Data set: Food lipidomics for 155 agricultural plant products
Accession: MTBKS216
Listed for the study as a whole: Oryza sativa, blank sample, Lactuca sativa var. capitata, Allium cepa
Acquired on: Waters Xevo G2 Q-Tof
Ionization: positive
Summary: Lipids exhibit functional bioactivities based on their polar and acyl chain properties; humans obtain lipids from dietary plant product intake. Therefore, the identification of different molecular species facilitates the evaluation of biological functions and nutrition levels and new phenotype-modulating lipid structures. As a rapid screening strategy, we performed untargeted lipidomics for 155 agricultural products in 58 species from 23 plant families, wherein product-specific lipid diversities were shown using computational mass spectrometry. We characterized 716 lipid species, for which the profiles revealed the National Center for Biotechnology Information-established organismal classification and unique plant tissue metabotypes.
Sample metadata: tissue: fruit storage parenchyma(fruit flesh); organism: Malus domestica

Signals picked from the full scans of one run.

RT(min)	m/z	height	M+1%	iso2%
8.69	151.126	5.4e2	-	-
8.69	392.282	3.5e2	-	-
8.69	921.707	7.0e2	-	-
8.69	824.779	7.0e2	-	-
8.69	167.036	6.6e2	-	-
8.69	876.803	3.5e2	-	-
8.69	825.771	5.4e2	-	-
8.69	209.083	5.0e2	-	-
8.69	971.843	2.6e2	-	-
8.70	862.781	5.5e2	-	-
8.70	810.750	3.8e2	-	-
8.70	929.832	3.3e2	-	-
8.70	714.494	2.4e2	-	-
8.70	195.126	2.3e2	-	-
8.71	301.217	3.3e2	-	-
8.71	279.161	3.5e2	-	-
8.71	125.107	3.4e2	-	-
8.71	970.853	3.4e2	-	-
8.71	796.739	3.3e2	-	-
8.72	928.824	4.6e2	-	-
8.72	826.780	3.1e2	-	-
8.73	782.562	3.0e2	-	-
8.73	241.210	2.8e2	-	-
8.73	926.795	2.5e2	-	-
8.73	690.505	2.0e2	-	-
8.73	190.958	5.7e2	-	-
8.73	151.121	5.2e2	-	-
8.73	851.769	3.9e2	-	-
8.73	171.151	3.5e2	-	-
8.73	111.092	3.1e2	-	-
8.73	838.778	3.1e2	-	-
8.74	866.802	5.6e2	-	-
8.74	1021.845	3.8e2	-	-
8.74	838.797	2.4e2	-	-
8.74	851.798	3.9e2	-	-
8.74	850.802	3.3e2	-	-
8.74	940.826	3.0e2	-	-
8.75	863.789	3.0e2	-	-
8.75	929.811	2.8e2	-	-
8.75	427.381	3.8e2	-	-
8.75	167.034	3.5e2	-	-
8.75	251.185	2.7e2	-	-
8.76	848.768	2.6e2	-	-
8.76	183.149	7.6e2	-	-
8.76	111.116	2.6e2	-	-
8.77	170.124	4.7e2	-	-
8.77	139.118	4.3e2	-	-
8.77	114.095	4.5e2	-	-
8.77	207.162	2.6e2	-	-
8.77	894.815	2.3e2	-	-
8.78	852.789	4.8e2	64	-
8.78	836.779	3.7e2	-	-
8.78	279.159	4.2e2	-	-
8.78	758.571	2.3e2	-	-
8.79	865.800	7.4e2	-	-
8.79	964.812	4.0e2	-	-
8.79	199.167	2.3e2	-	-
8.79	826.766	4.1e2	-	-
8.79	129.109	2.2e2	-	-
8.79	125.104	2.2e2	-	-
8.79	1022.810	2.0e2	-	-
8.79	195.124	4.9e2	-	-
8.79	167.031	2.7e2	-	-
8.79	714.525	2.4e2	-	-
8.79	251.184	2.0e2	-	-
8.80	852.818	3.4e2	-	-
8.80	392.296	2.6e2	-	-
8.80	137.110	2.3e2	-	-
8.80	866.826	4.4e2	-	-
8.80	836.802	3.9e2	-	-
8.80	838.787	3.2e2	-	-
8.80	409.385	2.9e2	-	-
8.80	893.847	2.0e2	-	-
8.81	118.085	5.9e2	-	-
8.82	688.481	4.2e2	-	-
8.82	825.776	6.2e2	-	-
8.82	1020.808	5.3e2	-	-
8.82	139.124	4.8e2	-	-
8.82	964.822	2.9e2	-	-
8.82	876.805	3.6e2	-	-
8.83	125.109	3.7e2	-	-
8.83	183.153	3.1e2	-	-
8.83	928.845	2.2e2	-	-
8.83	151.122	4.8e2	-	-
8.84	926.820	6.9e2	64	-
8.84	862.786	4.6e2	-	-
8.85	171.149	7.1e2	-	-
8.85	877.811	6.3e2	-	-
8.85	891.813	4.6e2	-	-
8.85	111.094	4.2e2	-	-
8.85	1047.820	2.8e2	-	-
8.85	892.818	5.7e2	-	-
8.85	967.853	4.1e2	-	-
8.85	904.825	2.6e2	-	-
8.85	301.210	2.4e2	-	-
8.86	927.828	4.5e2	-	-
8.86	1218.375	4.0e2	-	-
8.86	968.880	3.2e2	-	-
8.86	188.963	5.3e2	-	-
8.86	111.116	3.6e2	-	-
8.86	758.571	2.8e2	-	-
8.87	790.735	3.4e2	-	-
8.87	427.381	4.5e2	-	-
8.87	125.110	4.0e2	-	-
8.87	1022.826	3.9e2	-	-
8.87	964.806	3.0e2	-	-
8.87	167.035	5.4e2	-	-
8.87	139.125	5.2e2	-	-
8.87	338.337	3.3e2	-	-
8.87	782.572	2.9e2	-	-
8.87	825.749	2.3e2	-	-
8.88	1221.395	2.3e2	-	-
8.88	1216.384	5.1e2	-	-
8.88	824.774	4.6e2	-	-
8.88	1217.365	2.6e2	-	-
8.88	893.850	2.1e2	-	-
8.89	450.362	3.0e2	-	-
8.89	839.769	2.7e2	-	-
8.89	199.175	2.6e2	-	-
8.89	271.269	2.9e2	-	-
8.89	195.128	2.4e2	-	-
8.90	881.771	2.7e2	-	-
8.90	142.128	2.6e2	-	-
8.90	190.958	7.3e2	-	-
8.90	878.781	3.8e2	-	-
8.91	128.107	7.0e2	-	-
8.91	427.374	4.9e2	16	-
8.91	824.751	2.7e2	-	-
8.91	864.794	5.6e2	-	-
8.91	450.349	5.2e2	-	-
8.91	183.151	3.7e2	-	-
8.91	545.508	3.5e2	-	-
8.91	897.740	3.2e2	-	-
8.91	919.833	6.6e2	-	-
8.91	852.782	3.3e2	-	-
8.91	167.038	3.3e2	-	-
8.91	338.348	2.9e2	-	-
8.92	1022.854	2.2e2	-	-
8.92	914.822	4.3e2	-	-
8.93	151.126	4.9e2	-	-
8.93	111.087	2.4e2	-	-
8.93	169.098	2.0e2	-	-
8.93	904.817	5.4e2	75	-
8.93	918.840	5.3e2	-	-
8.93	1021.798	5.2e2	-	-
8.93	878.810	4.2e2	-	-
8.93	917.835	3.8e2	-	-
8.93	392.292	3.5e2	-	-
8.93	111.095	3.0e2	-	-
8.93	894.816	2.5e2	-	-
8.93	183.155	2.2e2	-	-
8.94	392.279	5.1e2	-	-
8.94	128.106	3.8e2	-	-
8.94	880.807	3.2e2	-	-
8.94	891.797	3.0e2	-	-
8.94	915.836	2.2e2	-	-
8.94	151.123	5.9e2	-	-
8.94	338.334	2.3e2	-	-
8.94	251.190	2.2e2	-	-
8.94	1020.813	2.1e2	-	-
8.95	879.817	3.5e2	-	-
8.95	156.140	2.1e2	-	-
8.96	839.806	6.8e2	-	-
8.96	301.218	4.9e2	-	-
8.96	207.163	3.3e2	-	-
8.97	125.107	4.0e2	-	-
8.98	169.138	7.3e2	-	-
8.98	838.783	7.1e2	-	-
8.98	139.122	5.1e2	-	-
8.98	945.867	3.1e2	-	-
8.98	839.767	3.1e2	-	-
8.98	155.121	2.8e2	-	-
8.98	153.139	2.4e2	-	-
8.98	190.962	5.5e2	-	-
8.98	758.550	3.1e2	-	-
8.98	824.767	2.5e2	-	-
8.98	782.722	2.3e2	-	-
8.99	943.842	5.9e2	-	-
8.99	137.108	3.1e2	-	-
8.99	880.841	2.7e2	-	-
8.99	158.157	2.6e2	-	-
8.99	155.112	2.5e2	-	-
8.99	392.289	5.4e2	-	-
9.00	139.124	6.3e2	-	-
9.00	129.103	4.0e2	-	-
9.00	338.347	4.0e2	-	-
9.00	171.146	5.5e2	-	-
9.00	851.778	2.5e2	-	-
9.00	917.823	2.1e2	-	-
9.01	864.794	6.2e2	-	-
9.01	301.217	4.6e2	-	-
9.01	183.150	3.9e2	-	-
9.01	850.769	2.0e2	-	-
9.02	945.875	2.3e2	-	-
9.02	167.035	4.8e2	-	-
9.02	905.835	3.1e2	-	-
9.02	392.297	2.9e2	-	-
9.02	155.120	2.7e2	-	-
9.02	877.816	2.2e2	-	-
9.03	877.795	3.2e2	-	-
9.04	199.168	6.1e2	-	-
9.04	866.825	3.8e2	-	-
9.04	155.114	3.5e2	-	-
9.04	693.623	6.5e2	-	-
9.04	852.801	3.6e2	-	-
9.04	880.832	3.2e2	-	-
9.04	839.776	2.5e2	-	-
9.04	824.760	2.2e2	-	-
9.04	209.077	2.1e2	-	-
9.04	838.785	6.8e2	-	-
9.04	395.369	4.6e2	-	-
9.04	694.639	2.8e2	-	-
9.04	167.039	2.3e2	-	-
9.05	1048.839	2.2e2	-	-
9.05	147.930	7.5e2	-	-
9.05	864.805	5.0e2	-	-
9.05	139.119	2.8e2	-	-
9.06	427.383	4.6e2	-	-
9.06	1022.857	3.6e2	-	-
9.06	1021.830	4.0e2	91	-
9.06	940.833	4.0e2	-	-
9.06	706.650	3.8e2	60	-
9.06	1022.807	2.9e2	-	-
9.07	865.805	4.8e2	-	-
9.07	1063.902	3.3e2	-	-
9.07	139.123	4.0e2	-	-
9.07	170.155	2.3e2	-	-
9.07	736.683	2.2e2	-	-
9.07	125.108	4.7e2	-	-
9.07	1047.828	3.6e2	-	-
9.07	782.575	2.5e2	-	-
9.07	114.093	2.2e2	-	-
9.08	241.205	3.1e2	-	-
9.08	1021.795	6.4e2	-	-
9.08	1022.898	5.5e2	-	-
9.08	866.794	3.2e2	-	-
9.08	155.123	3.2e2	-	-
9.09	128.105	5.8e2	-	-
9.09	167.034	4.3e2	-	-
9.09	206.155	3.0e2	-	-
9.09	748.688	2.6e2	-	-
9.10	929.824	7.0e2	-	-
9.10	409.377	5.0e2	-	-
9.10	395.363	3.3e2	-	-
9.10	838.803	4.0e2	-	-
9.11	171.150	6.2e2	-	-
9.11	693.641	3.5e2	-	-
9.11	151.121	3.1e2	-	-
9.11	688.490	2.7e2	-	-
9.11	142.122	3.1e2	-	-
9.12	706.643	4.2e2	-	-
9.12	970.885	6.7e2	-	-
9.12	969.867	6.4e2	-	-
9.12	1021.831	4.1e2	-	-
9.13	279.158	3.3e2	-	-
9.13	114.090	3.0e2	-	-
9.13	427.376	5.6e2	-	-
9.13	137.106	3.8e2	-	-
9.14	969.829	4.8e2	-	-
9.14	876.795	2.9e2	-	-
9.14	409.383	7.0e2	-	-
9.14	301.218	5.6e2	-	-
9.14	1044.929	3.2e2	-	-
9.14	956.863	2.8e2	-	-
9.14	158.154	2.6e2	-	-
9.15	171.155	3.6e2	-	-
9.15	165.140	2.9e2	-	-
9.15	706.634	2.9e2	-	-
9.15	710.472	2.1e2	-	-
9.16	129.104	5.0e2	-	-
9.16	338.343	3.9e2	-	-
9.16	902.825	2.6e2	-	-
9.17	706.654	3.4e2	-	-
9.17	971.890	4.2e2	-	-
9.17	139.122	5.4e2	-	-
9.17	111.094	3.9e2	-	-
9.17	969.829	3.8e2	-	-
9.18	850.798	3.6e2	-	-
9.18	207.163	3.2e2	-	-
9.18	1048.840	2.2e2	-	-
9.18	929.851	5.9e2	-	-
9.18	151.124	4.0e2	-	-
9.18	810.740	3.2e2	-	-
9.18	930.803	2.8e2	-	-
9.19	128.109	6.6e2	-	-
9.19	139.126	4.0e2	-	-
9.19	1022.824	2.1e2	-	-
9.20	171.152	4.7e2	-	-
9.20	137.106	4.1e2	-	-
9.20	427.383	3.8e2	-	-
9.20	852.792	5.5e2	-	-
9.20	301.222	3.6e2	-	-
9.23	188.960	7.4e2	-	-
9.23	167.035	4.1e2	-	-
9.23	894.783	2.2e2	-	-
9.23	155.123	2.2e2	-	-
9.23	137.110	2.2e2	-	-
9.24	171.142	4.6e2	-	-
9.24	130.049	3.1e2	-	-
9.24	156.115	3.6e2	-	-
9.25	852.809	7.3e2	-	-
9.25	852.798	6.8e2	56	-
9.25	301.220	4.0e2	-	-
9.25	279.158	3.6e2	-	-
9.25	427.371	4.3e2	-	-
9.26	894.838	2.9e2	-	-
9.26	251.187	2.8e2	-	-
9.26	1291.403	4.4e2	-	-
9.26	1021.818	3.9e2	-	-
9.27	427.381	3.9e2	-	-
9.27	853.814	3.4e2	-	-
9.28	171.154	4.6e2	-	-
9.28	226.188	3.5e2	-	-
9.28	450.346	2.5e2	-	-
9.28	992.854	2.4e2	-	-
9.28	171.149	4.2e2	-	-
9.28	142.122	4.0e2	-	-
9.28	993.852	3.0e2	-	-
9.28	198.160	2.2e2	-	-
9.28	954.822	7.1e2	-	-
9.28	128.108	4.8e2	-	-
9.28	158.156	3.0e2	-	-
9.28	920.870	2.2e2	-	-
9.29	392.286	3.1e2	-	-
9.29	114.089	2.2e2	-	-
9.29	894.765	4.4e2	-	-
9.30	955.850	4.4e2	45	-
9.30	183.153	3.7e2	-	-
9.30	919.846	3.3e2	-	-
9.30	893.840	2.2e2	-	-
9.30	955.867	5.0e2	39	-
9.31	219.173	2.5e2	-	-
9.31	714.511	2.4e2	-	-
9.32	852.785	5.0e2	-	-
9.32	392.295	2.8e2	-	-
9.32	920.839	2.3e2	-	-
9.32	954.854	7.2e2	-	-
9.32	955.835	3.2e2	-	-
9.32	207.157	2.5e2	-	-
9.33	149.022	7.6e2	-	-
9.33	996.899	4.9e2	-	-
9.33	128.111	3.5e2	-	-
9.33	129.103	6.1e2	-	-
9.33	251.182	3.5e2	-	-
9.33	199.170	2.8e2	-	-
9.34	450.360	2.8e2	-	-
9.34	852.812	2.1e2	-	-
9.34	190.960	7.4e2	-	-
9.34	142.125	2.8e2	-	-
9.34	894.825	2.4e2	-	-
9.35	263.197	2.2e2	-	-
9.35	279.163	2.8e2	-	-
9.35	139.127	2.6e2	-	-
9.35	188.959	7.3e2	-	-
9.35	1049.854	3.5e2	-	-
9.36	128.104	5.6e2	-	-
9.36	301.213	3.1e2	-	-
9.36	920.855	2.4e2	-	-
9.36	301.217	5.4e2	-	-
9.36	942.860	2.9e2	-	-
9.37	942.823	7.2e2	-	-
9.37	151.120	3.2e2	-	-
9.37	158.154	2.3e2	-	-
9.37	944.832	2.3e2	-	-
9.37	904.837	6.3e2	-	-
9.37	207.161	2.2e2	-	-
9.38	943.840	5.4e2	-	-
9.38	111.092	2.6e2	-	-
9.38	129.107	5.9e2	-	-
9.38	943.856	3.8e2	-	-
9.38	946.870	2.5e2	-	-
9.38	736.696	6.1e2	-	-
9.38	866.804	2.6e2	-	-
9.38	413.265	2.5e2	-	-
9.38	879.804	2.4e2	-	-
9.39	819.787	5.0e2	-	-
9.39	1049.872	3.4e2	-	-
9.40	818.775	5.8e2	-	-
9.40	151.129	2.8e2	-	-
9.40	171.144	2.8e2	-	-
9.40	905.818	2.5e2	63	-
9.40	125.104	2.4e2	-	-
9.40	735.681	5.4e2	-	-
9.40	737.705	4.8e2	-	-
9.40	171.153	3.3e2	-	-
9.40	279.160	3.0e2	-	-
9.40	338.345	2.8e2	-	-
9.40	721.674	2.2e2	-	-
9.40	930.843	2.0e2	-	-
9.41	545.502	3.6e2	-	-
9.41	207.164	3.1e2	-	-
9.41	450.363	2.8e2	-	-
9.41	839.784	2.6e2	-	-
9.41	782.565	2.3e2	-	-
9.41	723.668	2.1e2	-	-
9.41	820.786	2.1e2	-	-
9.41	137.108	4.4e2	-	-
9.41	128.108	7.6e2	-	-
9.41	905.859	3.5e2	-	-
9.41	423.394	3.4e2	-	-
